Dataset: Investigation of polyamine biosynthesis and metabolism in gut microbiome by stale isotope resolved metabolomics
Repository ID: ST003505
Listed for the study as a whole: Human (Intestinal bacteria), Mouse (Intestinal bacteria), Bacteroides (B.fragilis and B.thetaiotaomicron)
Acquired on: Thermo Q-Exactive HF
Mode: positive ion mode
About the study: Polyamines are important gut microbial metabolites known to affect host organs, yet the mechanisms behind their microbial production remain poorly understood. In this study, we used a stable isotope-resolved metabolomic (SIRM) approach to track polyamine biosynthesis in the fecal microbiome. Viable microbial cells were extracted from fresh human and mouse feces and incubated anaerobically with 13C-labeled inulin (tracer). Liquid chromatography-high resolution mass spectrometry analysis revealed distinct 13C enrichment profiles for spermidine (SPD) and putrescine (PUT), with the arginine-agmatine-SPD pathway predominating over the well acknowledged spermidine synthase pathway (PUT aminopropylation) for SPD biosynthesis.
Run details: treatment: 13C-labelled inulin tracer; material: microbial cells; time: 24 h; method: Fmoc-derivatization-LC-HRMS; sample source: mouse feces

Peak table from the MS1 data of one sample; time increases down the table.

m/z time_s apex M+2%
267.9775 53 2.6e6 -
158.0435 53 9.7e5 -
675.9008 53 6.7e5 -
118.0863 53 3.2e6 -
335.9647 53 1.8e6 -
199.9903 53 1.5e6 -
189.0730 53 1.5e6 -
403.9521 53 1.1e6 -
471.9395 53 1.1e6 -
607.9140 53 7.5e5 -
539.9272 53 7.1e5 -
152.0565 54 1.1e6 -
233.0626 54 9.3e5 -
245.9956 54 7.5e5 -
178.0084 54 4.6e6 -
101.0600 54 3.3e6 -
257.1003 54 1.3e6 -
567.9217 54 1.1e6 -
174.0384 54 9.9e5 -
635.9087 54 7.9e5 -
309.9880 54 7.3e5 -
363.9596 54 2.2e6 -
174.0135 54 2.0e6 -
499.9343 54 2.0e6 -
431.9470 54 1.9e6 -
162.0134 54 1.2e6 -
115.1118 54 7.2e5 -
130.1539 55 1.5e6 -
500.9683 55 1.3e6 -
568.9557 55 1.1e6 -
80.0500 55 9.8e5 -
432.9811 55 2.8e6 -
124.0393 55 2.3e6 -
130.0499 55 1.6e6 -
502.0026 55 8.9e5 -
637.9766 55 7.1e5 -
116.0343 55 2.5e6 -
569.9897 55 1.4e6 -
158.0027 55 1.2e6 -
121.1012 56 7.1e5 -
315.0169 56 2.9e6 -
452.0256 56 1.7e6 -
102.1280 56 3.5e6 -
844.0063 56 1.4e6 -
589.0342 56 9.2e5 -
156.0265 57 3.1e6 -
88.1125 57 2.2e6 -
152.0316 57 1.1e6 -
182.0809 57 7.2e5 -
491.9737 57 6.1e5 -
89.0601 57 3.6e6 -
706.9980 57 1.8e6 -
140.0315 57 1.7e6 -
311.0219 57 1.3e6 -
131.1560 57 1.3e6 -
275.0245 58 2.8e6 -
116.0527 58 1.8e6 -
80.0500 58 1.3e6 -
158.1537 58 9.3e5 -
160.9951 58 8.9e5 -
628.9821 58 8.8e5 32
299.0217 58 7.9e5 -
199.0290 58 6.8e5 -
235.1184 58 4.0e6 -
104.0497 58 3.1e6 -
79.0217 58 7.6e5 -
202.1798 58 5.0e6 -
132.1017 58 1.1e6 -
175.9718 59 2.1e6 -
208.1176 59 1.1e6 -
845.0409 59 2.8e6 -
412.0331 60 4.0e6 -
159.0274 60 8.0e5 -
100.0396 60 7.4e5 -
206.1019 60 6.9e5 -
148.0424 61 8.0e5 -
89.0601 61 4.2e6 -
130.1226 61 1.9e6 -
137.0455 61 2.2e6 -
160.0053 61 1.3e6 -
296.0452 61 6.1e5 -
101.0600 62 5.2e6 -
123.0553 62 3.3e6 5
91.0393 62 1.9e6 -
128.0721 62 1.6e6 -
228.9902 62 1.4e6 -
694.9978 62 9.0e5 -
460.0147 62 7.9e5 -
529.0362 63 3.4e6 -
101.0963 63 1.5e6 -
102.0916 63 8.4e5 -
287.0181 63 6.3e5 -
255.0186 63 4.4e6 -
210.9796 63 3.6e6 -
81.0704 63 2.1e6 -
150.0582 63 1.6e6 -
108.0526 63 1.1e6 -
159.9913 63 1.1e6 -
89.0601 64 4.2e6 -
273.0292 64 3.9e6 -
301.9826 64 3.3e6 -
283.9720 64 2.3e6 -
392.0272 64 2.1e6 -
324.9985 64 1.9e6 -
370.0454 64 1.4e6 -
398.9987 64 7.3e5 -
557.9894 65 5.1e6 5
420.9806 65 2.9e6 -
530.0396 65 6.3e5 -
79.0548 65 1.7e6 -
153.0404 66 2.4e6 -
113.0347 66 6.7e5 -
136.0754 67 1.7e6 -
311.0219 67 1.3e6 -
84.0449 67 1.1e6 -
204.0080 67 9.1e5 -
227.9823 67 9.0e5 -
276.1425 67 6.6e5 -
136.0615 67 3.3e6 -
152.0316 67 1.3e6 -
255.9771 67 6.5e5 -
182.0809 67 5.2e6 4
261.1439 67 2.9e6 -
223.0685 67 2.5e6 -
183.6102 67 2.3e6 -
226.0197 67 1.9e6 -
165.0544 67 1.9e6 -
219.1335 67 1.4e6 -
152.0565 67 1.1e6 -
195.0059 67 1.1e6 -
123.0441 67 1.0e6 -
186.1849 67 9.0e5 -
227.0239 67 8.3e5 -
233.1491 67 7.5e5 -
284.0984 67 7.4e5 -
214.0592 67 6.9e5 -
229.1178 67 6.5e5 -
183.0762 68 1.7e6 -
234.1331 68 8.5e5 -
151.0420 68 7.6e5 -
195.0762 68 6.2e5 -
246.2058 68 6.2e5 -
104.0497 68 5.1e6 -
101.0236 68 2.7e6 -
201.0867 68 2.7e6 -
203.1387 68 2.5e6 -
290.0854 68 1.5e6 -
133.0315 68 1.3e6 -
121.1012 68 1.1e6 -
253.1290 68 8.9e5 -
111.1170 68 6.2e5 -
185.0918 68 3.0e6 -
234.0844 68 2.0e6 -
212.1026 68 9.0e5 -
89.0601 69 4.4e6 -
173.0240 69 3.4e6 -
148.0601 69 2.9e6 -
155.0812 69 2.6e6 -
215.1386 69 1.5e6 -
273.1316 69 1.2e6 -
366.2128 69 7.9e5 -
207.0736 69 6.1e5 -
251.1497 69 5.0e6 -
189.1230 69 3.0e6 -
87.0445 69 1.7e6 -
199.1074 69 1.5e6 -
130.1989 69 7.6e5 -
212.0525 69 7.6e5 -
122.0964 69 6.8e5 -
136.0213 69 2.1e6 -
224.1276 69 6.5e5 -
121.0648 69 6.0e5 -
116.0527 70 2.0e6 -
101.0964 70 1.7e6 -
135.1165 70 1.4e6 -
137.1322 70 1.1e6 -
155.0812 70 3.5e6 -
91.0394 70 2.0e6 -
104.0336 70 1.6e6 -
116.0424 70 1.4e6 -
85.0652 70 1.1e6 -
130.1540 71 2.1e6 -
251.0691 71 1.7e6 -
173.0782 71 7.4e5 -
217.1543 71 1.8e6 -
86.0605 71 2.4e6 -
162.9975 72 1.4e6 19
243.1824 72 1.1e6 -
250.1280 72 1.0e6 -
267.0768 72 9.5e5 -
130.1988 72 7.3e5 -
104.0497 72 4.6e6 -
89.0601 72 4.2e6 -
79.0548 72 1.7e6 -
277.1266 73 6.8e5 -
114.0914 73 1.9e6 -
189.1118 73 8.7e5 -
130.1188 73 6.9e5 -
91.0393 74 1.8e6 -
116.1071 74 8.4e5 -
213.0866 74 8.3e5 -
302.1956 74 6.5e5 -
136.0213 74 1.9e6 -
88.1126 75 1.9e6 -
91.0393 75 1.8e6 -
79.0548 75 1.6e6 -
100.0396 75 1.3e6 -
147.0762 75 1.0e6 -
89.0601 75 4.1e6 -
169.0580 75 2.4e6 -
113.9638 75 9.6e5 -
101.0963 76 1.6e6 -
147.0762 76 1.0e6 -
132.0653 76 1.2e6 -
130.1228 76 1.9e6 -
130.1989 76 7.4e5 -
136.0213 77 1.9e6 -
100.0396 77 1.8e6 -
80.0500 77 1.3e6 -
85.0652 77 9.4e5 -
104.0497 77 4.5e6 -
130.1542 77 2.5e6 -
116.0527 77 2.1e6 -
79.0548 77 1.7e6 -
201.1594 78 3.8e6 -
91.0393 78 1.9e6 -
130.1197 78 7.0e5 -
89.0601 78 4.5e6 -
187.1438 78 1.4e6 -
114.0914 79 1.9e6 -
98.5123 79 9.0e5 -
131.1567 79 7.7e5 -
139.1115 79 1.3e6 -
101.0964 80 1.6e6 -
157.0969 80 8.2e5 -
116.0527 80 2.3e6 -
130.1987 80 7.0e5 -
97.1015 80 7.0e5 -
153.1271 81 2.6e6 -
88.0761 81 1.0e6 -
279.1334 81 7.1e5 -
79.0548 81 1.7e6 -
115.1118 81 1.3e6 -
121.0842 82 2.6e6 -
215.1750 82 1.2e6 -
83.0860 82 8.4e5 -
169.0969 82 5.0e6 -
281.1490 83 7.8e5 -
149.0594 83 7.2e5 -
102.1280 83 3.5e6 -
130.1549 83 2.2e6 -
130.1641 83 2.0e6 -
115.1118 83 1.2e6 -
294.0827 83 1.0e6 -
131.0490 83 7.7e5 -
130.1195 83 7.0e5 -
243.1824 84 2.1e6 -
287.1442 84 6.4e5 -
221.0917 84 1.1e6 -
257.9918 84 6.3e5 -
101.0963 84 1.7e6 -
131.1560 84 1.0e6 -
225.0600 84 8.2e5 -
89.0601 85 4.5e6 -
91.0394 85 2.0e6 -
243.6842 85 7.0e5 -
130.1989 85 6.8e5 -
116.0527 85 2.2e6 -
217.1040 85 6.2e5 -
219.1335 86 1.3e6 -
227.1021 86 3.9e6 -
251.1497 86 2.2e6 -
249.0840 86 1.1e6 -
158.9610 87 2.3e6 -
128.9508 87 2.2e6 -
136.0213 87 2.0e6 -
112.0758 87 1.5e6 -
130.9661 87 1.4e6 -
300.0601 87 8.0e5 -
148.9767 87 6.6e5 -
209.0917 87 1.9e6 -
130.1196 87 6.4e5 -
302.1956 87 3.4e6 -
109.1013 87 6.3e5 -
115.1118 88 1.1e6 -
229.1041 88 7.7e5 -
104.0497 88 5.1e6 -
114.0915 88 2.1e6 -
87.0809 88 8.8e5 -
130.1981 88 7.1e5 -
144.0806 89 3.7e6 -
102.1280 89 3.3e6 -
100.0759 89 1.0e6 -
130.1188 89 6.8e5 -
130.1547 90 2.2e6 -
130.1544 90 1.8e6 -
270.1919 90 7.1e5 -
116.0527 90 2.0e6 -
115.1118 90 1.1e6 -
233.1490 90 8.0e5 -
215.1022 90 6.0e5 -
220.1175 91 2.2e6 -
91.0393 91 1.9e6 -
130.1544 91 1.8e6 -
100.0759 91 1.6e6 -
80.0500 91 1.2e6 -
136.0213 91 1.8e6 -
100.0760 92 1.7e6 -
115.1118 92 1.2e6 -
81.0704 92 2.1e6 -
79.0548 92 1.9e6 -
203.1387 93 1.3e6 -
86.0969 93 6.5e5 -
102.1280 93 3.1e6 -
88.1125 93 1.9e6 -
116.0527 93 2.2e6 -
85.0652 93 9.9e5 -
221.1693 93 6.6e5 -
91.0393 94 1.9e6 6
79.0548 94 1.8e6 -
158.0809 94 6.6e5 -
89.0601 95 4.2e6 -
102.1280 95 2.9e6 -
128.1434 95 9.4e5 -
130.1989 95 7.0e5 -
116.0527 96 2.2e6 -
104.0497 97 4.4e6 -
89.0601 97 4.4e6 -
102.1280 97 3.2e6 -
101.0963 97 1.7e6 -
130.1186 97 6.7e5 -
80.0500 97 1.3e6 -
299.0611 98 4.2e6 -
139.1115 98 1.3e6 -
371.1004 98 2.9e6 -
136.0213 98 1.8e6 -
281.0505 98 1.2e6 -
108.0526 98 1.1e6 -
130.1228 99 1.3e6 -
114.0914 99 2.0e6 -
115.1118 99 1.2e6 -
80.0500 100 1.1e6 -
88.1125 101 2.1e6 -
116.1071 101 8.0e5 -
102.1280 101 3.3e6 -
80.0500 101 1.2e6 -
372.1002 101 8.2e5 -
104.0497 102 4.9e6 -
91.0393 102 2.0e6 -
136.0213 102 1.8e6 -
116.0527 102 2.3e6 -
115.1118 102 1.1e6 -
129.1274 102 9.5e5 -
89.0601 103 4.7e6 -
114.0914 103 2.1e6 -
88.1125 105 2.1e6 -
139.1115 105 1.3e6 -
231.1698 106 2.8e6 -
130.1197 106 6.9e5 -
172.0616 107 7.7e5 -
201.1230 107 2.5e6 -
229.1542 107 2.3e6 -
228.1338 107 2.1e6 -
250.1156 107 7.3e5 -
81.0704 107 2.2e6 -
101.0964 107 1.7e6 -
85.0652 108 9.2e5 -
130.1181 108 6.0e5 -
80.0500 108 1.3e6 -
91.0394 108 1.9e6 -
211.1073 108 1.8e6 -
79.0548 108 1.7e6 -
83.0860 108 8.3e5 -
136.0213 109 1.8e6 -
229.1179 109 9.9e5 -
130.1987 110 6.6e5 -
79.0548 110 1.6e6 -
130.1228 110 1.5e6 -
195.1125 110 1.2e6 -
102.1280 111 3.1e6 -
91.0393 111 1.9e6 -
130.1977 111 6.1e5 -
239.1483 111 8.8e5 -
152.0703 112 1.4e6 -
79.0547 113 1.6e6 -
101.0963 113 1.7e6 -
215.1386 114 1.3e6 -
120.0236 114 1.2e6 -
152.0703 115 2.9e6 -
81.0704 115 2.1e6 -
116.0527 115 2.0e6 -
79.0547 115 1.7e6 -
89.0601 116 4.2e6 -
102.1279 116 3.2e6 -
116.0527 116 2.1e6 -
171.1125 116 1.0e6 -
104.0497 117 4.5e6 -
91.0393 118 1.8e6 -
102.1279 118 3.1e6 -
135.1165 118 1.4e6 -
